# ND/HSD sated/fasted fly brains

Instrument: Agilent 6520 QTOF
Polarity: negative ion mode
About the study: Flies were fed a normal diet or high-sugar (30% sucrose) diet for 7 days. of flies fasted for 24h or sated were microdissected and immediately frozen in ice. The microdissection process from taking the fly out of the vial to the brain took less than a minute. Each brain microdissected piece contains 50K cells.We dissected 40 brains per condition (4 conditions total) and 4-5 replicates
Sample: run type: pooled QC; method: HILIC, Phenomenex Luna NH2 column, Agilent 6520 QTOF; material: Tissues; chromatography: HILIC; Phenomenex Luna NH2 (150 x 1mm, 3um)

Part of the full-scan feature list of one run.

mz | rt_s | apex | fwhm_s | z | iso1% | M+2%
477.840 | 1621 | 1.5e3 | 125 | - | - | -
699.795 | 1621 | 9.0e2 | 18 | - | - | -
194.902 | 1622 | 1.2e3 | 10 | - | - | -
276.926 | 1622 | 7.4e2 | 9 | - | - | -
330.912 | 1623 | 1.2e3 | 22 | - | - | -
150.941 | 1623 | 8.2e2 | 22 | - | - | -
439.875 | 1624 | 2.2e3 | 217 | - | - | -
311.903 | 1624 | 1.9e3 | 93 | - | - | -
639.782 | 1624 | 9.6e2 | 62 | - | - | -
502.838 | 1624 | 8.6e2 | 37 | - | - | -
272.881 | 1624 | 8.2e2 | 10 | - | - | -
356.848 | 1624 | 7.4e2 | 51 | - | - | -
499.842 | 1625 | 1.4e3 | 143 | - | - | -
343.994 | 1625 | 7.7e2 | 15 | - | - | -
478.835 | 1625 | 7.0e2 | 9 | - | - | -
380.906 | 1626 | 1.8e3 | 49 | - | - | -
254.906 | 1626 | 1.4e3 | 18 | - | - | -
226.010 | 1626 | 1.2e3 | 8 | - | - | -
431.832 | 1626 | 8.4e2 | 11 | - | - | -
544.846 | 1626 | 7.4e2 | 29 | - | - | -
681.793 | 1626 | 7.4e2 | 86 | - | - | -
332.896 | 1626 | 7.2e2 | 17 | - | - | -
577.819 | 1627 | 2.2e3 | 128 | - | - | -
214.915 | 1627 | 2.0e3 | 28 | - | - | -
416.270 | 1627 | 1.1e3 | 41 | - | - | -
337.064 | 1627 | 8.2e2 | 35 | - | - | -
550.768 | 1627 | 7.9e2 | 31 | - | - | -
295.888 | 1627 | 7.0e2 | 44 | - | - | -
314.895 | 1628 | 1.1e3 | 19 | - | - | -
682.789 | 1628 | 1.1e3 | 37 | - | - | -
275.882 | 1628 | 1.0e3 | 34 | - | - | -
622.822 | 1628 | 9.8e2 | 102 | - | - | -
207.001 | 1628 | 7.6e2 | 13 | - | - | -
559.810 | 1628 | 7.4e2 | 27 | - | - | -
214.913 | 1629 | 2.0e3 | 16 | 1 | 20 | -
137.937 | 1629 | 1.8e3 | 54 | - | - | -
455.835 | 1629 | 1.6e3 | 273 | - | - | -
416.873 | 1629 | 1.6e3 | 88 | - | - | -
379.909 | 1629 | 1.1e3 | 27 | - | - | -
276.878 | 1629 | 7.7e2 | 10 | - | - | -
171.139 | 1629 | 7.2e2 | 38 | - | - | -
595.778 | 1630 | 1.1e3 | 10 | - | - | -
432.833 | 1630 | 9.9e2 | 33 | - | - | -
683.786 | 1630 | 9.3e2 | 8 | 1 | 55 | -
786.755 | 1630 | 6.8e2 | 80 | - | - | -
311.904 | 1631 | 2.1e3 | 24 | - | - | -
315.027 | 1631 | 1.4e3 | 6 | - | - | -
176.980 | 1631 | 7.7e2 | 25 | - | - | -
516.799 | 1631 | 7.6e2 | 20 | - | - | -
655.791 | 1632 | 1.1e3 | 41 | - | - | -
458.831 | 1634 | 1.9e3 | 290 | - | - | -
638.783 | 1634 | 1.6e3 | 102 | - | - | -
285.049 | 1634 | 1.2e3 | 27 | - | - | -
400.858 | 1634 | 8.3e2 | 9 | - | - | -
174.059 | 1634 | 7.9e2 | 81 | - | - | -
168.964 | 1634 | 7.4e2 | 40 | - | - | -
186.975 | 1635 | 1.2e3 | 102 | - | - | -
477.290 | 1635 | 9.9e2 | 11 | - | - | -
276.882 | 1635 | 8.1e2 | 23 | - | - | -
478.840 | 1635 | 7.7e2 | 21 | - | - | -
196.907 | 1636 | 1.4e3 | 69 | - | - | -
595.789 | 1636 | 8.8e2 | 10 | - | - | -
551.816 | 1636 | 7.7e2 | 16 | - | - | -
968.008 | 1637 | 7.3e2 | 9 | - | - | -
293.178 | 1638 | 7.8e2 | 19 | - | - | -
380.969 | 1638 | 7.0e2 | 12 | - | - | -
374.852 | 1639 | 9.4e2 | 18 | - | - | -
312.985 | 1639 | 9.0e2 | 24 | - | - | -
176.933 | 1640 | 8.0e2 | 4 | - | - | -
253.021 | 1641 | 8.3e2 | 47 | - | - | -
272.881 | 1641 | 7.4e2 | 5 | - | - | -
617.426 | 1642 | 8.2e2 | 10 | - | - | -
923.732 | 1643 | 2.4e3 | 11 | 3 | 115 | -
281.250 | 1643 | 1.9e3 | 16 | 1 | 23 | -
693.447 | 1643 | 7.5e2 | 11 | 1 | 67 | -
157.124 | 1644 | 1.6e3 | 106 | - | - | -
780.480 | 1644 | 8.1e2 | 12 | - | - | -
171.138 | 1644 | 8.0e2 | 12 | - | - | -
933.070 | 1644 | 7.4e2 | 12 | - | - | -
516.807 | 1644 | 7.0e2 | 9 | - | - | -
330.983 | 1644 | 6.9e2 | 32 | - | - | -
851.417 | 1645 | 2.0e3 | 11 | 1 | 53 | -
929.396 | 1645 | 9.1e2 | 9 | 1 | 55 | -
669.452 | 1645 | 8.8e2 | 8 | - | - | -
285.102 | 1645 | 8.2e2 | 11 | - | - | -
413.858 | 1646 | 1.4e3 | 13 | - | - | -
275.880 | 1646 | 6.8e2 | 11 | - | - | -
337.063 | 1646 | 6.7e2 | 28 | - | - | -
235.182 | 1647 | 1.7e3 | 63 | - | - | -
671.466 | 1647 | 1.4e3 | 11 | 1 | 49 | -
259.919 | 1647 | 1.4e3 | 6 | - | - | -
931.408 | 1647 | 9.8e2 | 9 | - | - | -
786.522 | 1647 | 7.8e2 | 13 | - | - | -
366.889 | 1647 | 7.1e2 | 26 | - | - | -
319.887 | 1647 | 6.9e2 | 13 | - | - | -
784.511 | 1647 | 6.9e2 | 12 | - | - | -
933.414 | 1648 | 1.5e3 | 11 | 3 | 101 | -
176.930 | 1648 | 1.3e3 | 5 | - | - | -
827.420 | 1648 | 1.1e3 | 10 | 1 | 43 | -
828.416 | 1648 | 7.0e2 | 9 | - | - | -
775.454 | 1649 | 9.9e2 | 11 | - | - | -
644.503 | 1650 | 7.7e2 | 9 | - | - | -
213.014 | 1651 | 1.8e3 | 17 | - | - | -
699.496 | 1651 | 1.5e3 | 11 | 1 | 47 | -
364.890 | 1651 | 1.4e3 | 158 | - | - | -
698.483 | 1651 | 1.3e3 | 12 | - | - | -
673.481 | 1651 | 1.2e3 | 10 | 1 | 64 | -
227.202 | 1651 | 9.4e2 | 28 | - | - | -
829.434 | 1651 | 9.4e2 | 12 | 1 | 54 | -
285.052 | 1651 | 7.7e2 | 8 | - | - | -
192.907 | 1652 | 1.1e3 | 7 | - | - | -
683.791 | 1652 | 7.8e2 | 40 | - | - | -
734.768 | 1652 | 7.4e2 | 24 | - | - | -
857.504 | 1652 | 7.4e2 | 18 | 1 | 47 | -
984.001 | 1652 | 6.8e2 | 32 | - | - | -
379.913 | 1653 | 8.0e2 | 15 | - | - | -
700.801 | 1653 | 7.0e2 | 17 | - | - | -
475.301 | 1654 | 1.6e3 | 8 | 1 | 31 | -
855.448 | 1654 | 1.4e3 | 13 | - | - | -
631.256 | 1654 | 1.2e3 | 10 | 1 | 42 | -
330.914 | 1654 | 1.0e3 | 27 | - | - | -
225.513 | 1655 | 7.6e2 | 10 | - | - | -
1002.931 | 1656 | 9.0e2 | 7 | - | - | -
379.906 | 1656 | 6.9e2 | 13 | - | - | -
283.265 | 1657 | 1.8e3 | 18 | - | - | -
291.090 | 1658 | 8.7e2 | 17 | - | - | -
655.790 | 1658 | 7.8e2 | 81 | - | - | -
214.914 | 1659 | 1.6e3 | 65 | - | - | -
596.816 | 1659 | 1.1e3 | 10 | 1 | 42 | -
502.836 | 1659 | 7.5e2 | 38 | - | - | -
742.537 | 1659 | 7.2e2 | 46 | - | - | -
635.288 | 1659 | 7.1e2 | 7 | - | - | -
580.814 | 1660 | 1.1e3 | 143 | 1 | 48 | -
728.559 | 1660 | 7.4e2 | 9 | - | - | -
478.839 | 1661 | 8.8e2 | 34 | - | - | -
1002.921 | 1662 | 9.5e2 | 13 | - | - | -
208.067 | 1662 | 9.1e2 | 11 | - | - | -
275.880 | 1662 | 7.5e2 | 28 | - | - | -
173.078 | 1663 | 9.9e2 | 49 | - | - | -
435.084 | 1663 | 8.9e2 | 33 | - | - | -
520.847 | 1664 | 1.3e3 | 27 | - | - | -
372.870 | 1664 | 9.1e2 | 10 | - | - | -
613.785 | 1664 | 7.7e2 | 79 | - | - | -
285.101 | 1664 | 7.3e2 | 9 | - | - | -
415.874 | 1665 | 1.9e3 | 90 | - | - | -
313.906 | 1665 | 7.1e2 | 37 | - | - | -
318.889 | 1666 | 1.8e3 | 39 | - | - | -
413.856 | 1666 | 1.5e3 | 6 | - | - | -
374.855 | 1666 | 8.0e2 | 50 | - | - | -
171.140 | 1666 | 7.5e2 | 40 | - | - | -
658.795 | 1666 | 7.0e2 | 8 | - | - | -
291.083 | 1667 | 7.4e2 | 9 | - | - | -
314.901 | 1668 | 9.8e2 | 37 | - | - | -
537.807 | 1668 | 8.1e2 | 125 | - | - | -
259.921 | 1669 | 1.3e3 | 66 | - | - | -
372.864 | 1669 | 9.0e2 | 54 | - | - | -
176.928 | 1669 | 7.6e2 | 6 | - | - | -
138.938 | 1670 | 1.2e3 | 41 | - | - | -
371.869 | 1671 | 1.0e3 | 71 | - | - | -
212.913 | 1672 | 9.6e2 | 15 | - | - | -
682.795 | 1673 | 7.9e2 | 14 | - | - | -
225.512 | 1673 | 7.6e2 | 10 | - | - | -
257.925 | 1674 | 1.7e3 | 19 | - | - | -
287.912 | 1674 | 1.1e3 | 96 | - | - | -
595.782 | 1675 | 1.0e3 | 61 | - | - | -
176.932 | 1675 | 9.2e2 | 16 | - | - | -
516.800 | 1675 | 6.9e2 | 13 | - | - | -
270.881 | 1676 | 2.1e3 | 156 | - | - | -
276.931 | 1676 | 7.8e2 | 35 | - | - | -
417.074 | 1676 | 6.9e2 | 8 | - | - | -
413.824 | 1677 | 1.3e3 | 24 | - | - | -
330.916 | 1677 | 1.1e3 | 15 | - | - | -
691.976 | 1677 | 8.5e2 | 53 | - | - | -
198.956 | 1677 | 7.4e2 | 44 | - | - | -
431.836 | 1677 | 7.4e2 | 17 | - | - | -
613.784 | 1677 | 6.9e2 | 47 | - | - | -
413.874 | 1678 | 1.2e3 | 24 | - | - | -
247.051 | 1678 | 7.4e2 | 11 | - | - | -
416.267 | 1679 | 9.1e2 | 15 | - | - | -
630.791 | 1679 | 7.1e2 | 37 | - | - | -
254.906 | 1680 | 8.4e2 | 38 | - | - | -
193.055 | 1680 | 6.9e2 | 8 | - | - | -
330.909 | 1681 | 8.9e2 | 8 | - | - | -
137.935 | 1681 | 8.6e2 | 19 | - | - | -
639.781 | 1682 | 8.5e2 | 32 | - | - | -
723.480 | 1683 | 1.7e3 | 183 | - | - | -
710.975 | 1683 | 1.1e3 | 36 | 1 | 50 | -
435.084 | 1683 | 1.1e3 | 8 | - | - | -
233.042 | 1683 | 8.4e2 | 12 | - | - | -
314.899 | 1683 | 8.3e2 | 12 | - | - | -
291.087 | 1684 | 9.1e2 | 22 | - | - | -
157.124 | 1685 | 1.8e3 | 66 | - | - | -
379.909 | 1685 | 7.5e2 | 44 | - | - | -
115.077 | 1685 | 7.4e2 | 40 | - | - | -
710.472 | 1686 | 1.5e3 | 72 | - | - | -
516.800 | 1686 | 7.1e2 | 12 | - | - | -
317.892 | 1686 | 6.7e2 | 10 | - | - | -
150.936 | 1687 | 1.1e3 | 56 | - | - | -
283.263 | 1687 | 1.0e3 | 13 | - | - | -
260.918 | 1687 | 8.7e2 | 17 | - | - | -
313.906 | 1687 | 7.3e2 | 13 | - | - | -
723.982 | 1689 | 1.4e3 | 52 | 2 | 106 | -
499.846 | 1690 | 8.6e2 | 14 | - | - | -
366.887 | 1690 | 7.1e2 | 21 | - | - | -
724.988 | 1691 | 7.7e2 | 40 | - | - | -
122.037 | 1692 | 7.1e2 | 11 | - | - | -
285.100 | 1694 | 9.2e2 | 14 | - | - | -
314.899 | 1694 | 7.9e2 | 12 | - | - | -
285.049 | 1695 | 9.1e2 | 40 | - | - | -
196.905 | 1695 | 8.7e2 | 21 | - | - | -
596.809 | 1695 | 7.8e2 | 16 | - | - | -
581.814 | 1695 | 6.9e2 | 7 | - | - | -
283.268 | 1696 | 7.8e2 | 11 | - | - | -
442.865 | 1697 | 7.2e2 | 12 | - | - | -
380.905 | 1698 | 1.5e3 | 18 | - | - | -
937.482 | 1698 | 1.1e3 | 18 | 1 | 51 | -
214.917 | 1698 | 1.1e3 | 11 | - | - | -
291.087 | 1699 | 7.9e2 | 10 | - | - | -
711.476 | 1700 | 1.0e3 | 40 | - | - | -
293.177 | 1700 | 8.0e2 | 47 | - | - | -
468.240 | 1701 | 1.6e3 | 22 | 2 | 47 | -
413.876 | 1701 | 1.3e3 | 9 | - | - | -
235.180 | 1701 | 9.0e2 | 10 | - | - | -
417.076 | 1701 | 7.1e2 | 14 | - | - | -
380.902 | 1702 | 1.1e3 | 9 | - | - | -
233.044 | 1702 | 7.7e2 | 6 | - | - | -
233.047 | 1703 | 9.1e2 | 11 | - | - | -
174.058 | 1703 | 7.2e2 | 19 | - | - | -
285.096 | 1704 | 1.1e3 | 11 | - | - | -
413.821 | 1704 | 1.1e3 | 7 | - | - | -
285.052 | 1704 | 8.3e2 | 6 | - | - | -
682.790 | 1705 | 7.8e2 | 94 | - | - | -
173.077 | 1705 | 7.5e2 | 54 | - | - | -
612.786 | 1706 | 1.2e3 | 70 | - | - | -
235.182 | 1707 | 1.3e3 | 130 | - | - | -
98.953 | 1707 | 6.8e2 | 46 | - | - | -
208.070 | 1708 | 1.3e3 | 65 | - | - | -
291.084 | 1709 | 7.7e2 | 12 | - | - | -
227.202 | 1709 | 7.2e2 | 30 | - | - | -
435.082 | 1710 | 7.8e2 | 15 | - | - | -
657.793 | 1710 | 7.0e2 | 52 | - | - | -
431.834 | 1710 | 6.9e2 | 58 | - | - | -
458.829 | 1711 | 1.6e3 | 55 | - | - | -
176.928 | 1711 | 7.9e2 | 22 | - | - | -
318.890 | 1712 | 1.4e3 | 7 | - | - | -
199.168 | 1712 | 7.3e2 | 17 | - | - | -
196.904 | 1713 | 8.7e2 | 8 | - | - | -
596.809 | 1713 | 8.4e2 | 19 | - | - | -
613.789 | 1715 | 8.5e2 | 12 | - | - | -
554.817 | 1715 | 8.0e2 | 45 | - | - | -
622.821 | 1715 | 7.2e2 | 60 | - | - | -
257.925 | 1717 | 1.5e3 | 136 | - | - | -
432.831 | 1717 | 8.0e2 | 27 | - | - | -
285.096 | 1718 | 9.1e2 | 6 | - | - | -
285.050 | 1718 | 7.5e2 | 12 | - | - | -
260.919 | 1719 | 9.3e2 | 27 | - | - | -
186.973 | 1720 | 1.1e3 | 14 | - | - | -
354.856 | 1720 | 9.0e2 | 61 | - | - | -
233.047 | 1720 | 8.1e2 | 14 | - | - | -
469.246 | 1721 | 1.8e3 | 31 | 2 | 40 | -
318.888 | 1721 | 1.5e3 | 189 | - | - | -
710.973 | 1722 | 9.9e2 | 57 | - | - | -
312.906 | 1723 | 1.9e3 | 80 | - | - | -
477.839 | 1723 | 1.3e3 | 77 | - | - | -
259.921 | 1724 | 1.2e3 | 96 | - | - | -
353.858 | 1724 | 6.7e2 | 35 | - | - | -
212.915 | 1726 | 8.2e2 | 25 | - | - | -
285.047 | 1726 | 7.8e2 | 9 | - | - | -
372.868 | 1726 | 7.0e2 | 6 | - | - | -
196.907 | 1727 | 7.8e2 | 16 | - | - | -
283.264 | 1728 | 1.1e3 | 39 | - | - | -
137.937 | 1728 | 8.0e2 | 21 | - | - | -
711.473 | 1728 | 7.5e2 | 30 | - | - | -
311.906 | 1730 | 1.1e3 | 69 | - | - | -
254.909 | 1730 | 7.5e2 | 14 | - | - | -
196.903 | 1731 | 9.6e2 | 16 | - | - | -
983.990 | 1731 | 8.5e2 | 21 | - | - | -
199.170 | 1731 | 7.8e2 | 30 | - | - | -
312.903 | 1732 | 1.8e3 | 8 | 1 | 27 | -
330.912 | 1732 | 7.4e2 | 21 | - | - | -
152.931 | 1732 | 6.9e2 | 83 | - | - | -
186.974 | 1735 | 1.3e3 | 24 | - | - | -
501.837 | 1735 | 8.4e2 | 69 | - | - | -
596.803 | 1735 | 7.7e2 | 12 | - | - | -
380.907 | 1736 | 1.2e3 | 42 | - | - | -
227.200 | 1736 | 9.4e2 | 32 | - | - | -
500.839 | 1738 | 1.7e3 | 105 | - | - | -
283.267 | 1738 | 1.2e3 | 4 | - | - | -
442.870 | 1738 | 8.4e2 | 43 | - | - | -
150.937 | 1738 | 8.2e2 | 32 | - | - | -
595.778 | 1738 | 7.0e2 | 12 | - | - | -
374.852 | 1739 | 7.6e2 | 14 | - | - | -
519.848 | 1740 | 1.2e3 | 27 | - | - | -
413.862 | 1740 | 1.2e3 | 10 | - | - | -
358.878 | 1740 | 1.1e3 | 66 | - | - | -
580.818 | 1740 | 8.9e2 | 9 | - | - | -
285.098 | 1742 | 1.0e3 | 25 | - | - | -
579.815 | 1743 | 1.2e3 | 18 | - | - | -
260.918 | 1743 | 8.3e2 | 26 | - | - | -
196.900 | 1743 | 7.6e2 | 7 | - | - | -
254.906 | 1743 | 7.3e2 | 11 | - | - | -
233.040 | 1743 | 7.2e2 | 6 | - | - | -
339.897 | 1744 | 8.7e2 | 81 | - | - | -
657.789 | 1745 | 7.0e2 | 7 | - | - | -
177.041 | 1746 | 8.6e2 | 39 | - | - | -
214.914 | 1747 | 1.2e3 | 18 | - | - | -
723.474 | 1747 | 1.2e3 | 14 | - | - | -
478.835 | 1748 | 8.2e2 | 18 | - | - | -
176.931 | 1750 | 7.0e2 | 46 | - | - | -
380.904 | 1751 | 1.1e3 | 137 | - | - | -
283.265 | 1751 | 1.1e3 | 14 | - | - | -
596.800 | 1752 | 8.9e2 | 18 | - | - | -
399.863 | 1752 | 8.5e2 | 23 | - | - | -
285.046 | 1753 | 9.9e2 | 50 | - | - | -
287.914 | 1754 | 1.0e3 | 26 | - | - | -
272.879 | 1754 | 7.0e2 | 12 | - | - | -
413.825 | 1755 | 1.3e3 | 15 | - | - | -
314.902 | 1756 | 9.1e2 | 47 | - | - | -
434.969 | 1756 | 8.2e2 | 30 | - | - | -
553.822 | 1756 | 7.5e2 | 6 | - | - | -
233.046 | 1757 | 7.1e2 | 15 | - | - | -
1030.015 | 1758 | 9.4e2 | 25 | - | - | -
260.919 | 1759 | 8.1e2 | 27 | - | - | -
413.877 | 1760 | 1.1e3 | 10 | - | - | -
283.265 | 1761 | 1.1e3 | 12 | - | - | -
519.848 | 1761 | 1.1e3 | 93 | - | - | -
595.782 | 1761 | 8.1e2 | 22 | - | - | -
997.015 | 1761 | 7.9e2 | 44 | - | - | -
171.138 | 1763 | 1.2e3 | 76 | - | - | -
293.178 | 1763 | 7.6e2 | 30 | - | - | -
283.262 | 1764 | 1.1e3 | 8 | - | - | -
417.075 | 1764 | 6.7e2 | 27 | - | - | -
435.085 | 1765 | 1.7e3 | 14 | 1 | 35 | -
416.869 | 1765 | 9.3e2 | 16 | - | - | -
499.847 | 1767 | 8.8e2 | 10 | - | - | -
560.804 | 1767 | 7.6e2 | 15 | - | - | -
134.972 | 1768 | 7.2e2 | 109 | - | - | -
710.971 | 1769 | 9.8e2 | 14 | 2 | 64 | -
399.864 | 1769 | 9.1e2 | 52 | - | - | -
330.917 | 1769 | 8.0e2 | 23 | - | - | -
176.045 | 1770 | 1.9e3 | 192 | - | - | -
150.939 | 1770 | 8.2e2 | 8 | - | - | -
156.945 | 1771 | 2.0e3 | 11 | - | - | -
413.876 | 1771 | 9.2e2 | 12 | - | - | -
499.842 | 1771 | 7.4e2 | 30 | - | - | -
272.880 | 1771 | 7.3e2 | 10 | - | - | -
199.171 | 1771 | 7.2e2 | 49 | - | - | -
490.800 | 1772 | 8.5e2 | 37 | - | - | -
285.098 | 1773 | 1.3e3 | 8 | - | - | -
441.872 | 1774 | 7.6e2 | 16 | - | - | -
458.830 | 1775 | 1.5e3 | 53 | - | - | -
173.077 | 1775 | 6.9e2 | 74 | - | - | -
287.912 | 1776 | 8.8e2 | 68 | - | - | -
171.140 | 1778 | 1.1e3 | 6 | - | - | -
253.020 | 1778 | 7.5e2 | 69 | - | - | -
209.065 | 1778 | 6.8e2 | 15 | - | - | -
168.963 | 1779 | 6.9e2 | 50 | - | - | -
196.904 | 1781 | 6.9e2 | 15 | - | - | -
457.832 | 1782 | 2.0e3 | 84 | - | - | -
579.815 | 1782 | 1.4e3 | 77 | - | - | -
233.044 | 1782 | 8.4e2 | 16 | - | - | -
533.812 | 1783 | 1.2e3 | 28 | - | - | -
227.201 | 1783 | 7.5e2 | 41 | - | - | -
710.474 | 1785 | 1.2e3 | 31 | - | - | -
415.875 | 1785 | 1.1e3 | 72 | - | - | -
150.936 | 1785 | 9.4e2 | 31 | - | - | -
177.042 | 1786 | 9.6e2 | 42 | - | - | -
214.915 | 1787 | 1.2e3 | 33 | - | - | -
314.899 | 1787 | 9.1e2 | 51 | - | - | -
417.071 | 1788 | 1.0e3 | 21 | - | - | -
138.937 | 1789 | 8.6e2 | 45 | - | - | -
517.852 | 1790 | 1.4e3 | 84 | - | - | -
577.819 | 1790 | 1.1e3 | 55 | - | - | -
413.876 | 1790 | 9.9e2 | 15 | - | - | -
1030.005 | 1790 | 8.0e2 | 5 | - | - | -
186.973 | 1791 | 1.0e3 | 46 | - | - | -
724.491 | 1792 | 6.8e2 | 15 | - | - | -
253.020 | 1793 | 9.3e2 | 23 | - | - | -
710.471 | 1794 | 1.0e3 | 27 | - | - | -
983.994 | 1794 | 9.9e2 | 54 | - | - | -
260.922 | 1794 | 7.5e2 | 6 | - | - | -
560.807 | 1794 | 7.3e2 | 14 | - | - | -
580.814 | 1796 | 8.3e2 | 55 | - | - | -
212.914 | 1798 | 7.7e2 | 68 | - | - | -
520.847 | 1799 | 8.9e2 | 56 | - | - | -
374.850 | 1799 | 7.5e2 | 21 | - | - | -
247.050 | 1800 | 8.3e2 | 7 | - | - | -
176.930 | 1800 | 7.9e2 | 31 | - | - | -
311.902 | 1800 | 7.1e2 | 6 | - | - | -
441.870 | 1800 | 7.1e2 | 34 | - | - | -
358.883 | 1802 | 8.8e2 | 10 | - | - | -
171.138 | 1804 | 1.3e3 | 26 | - | - | -
247.047 | 1804 | 7.3e2 | 8 | - | - | -
285.048 | 1806 | 1.1e3 | 33 | - | - | -
499.844 | 1807 | 6.7e2 | 16 | - | - | -
233.050 | 1808 | 7.6e2 | 13 | - | - | -
233.045 | 1809 | 7.7e2 | 9 | - | - | -
413.877 | 1810 | 7.9e2 | 9 | - | - | -
193.056 | 1810 | 6.9e2 | 9 | - | - | -
533.810 | 1811 | 1.0e3 | 8 | - | - | -
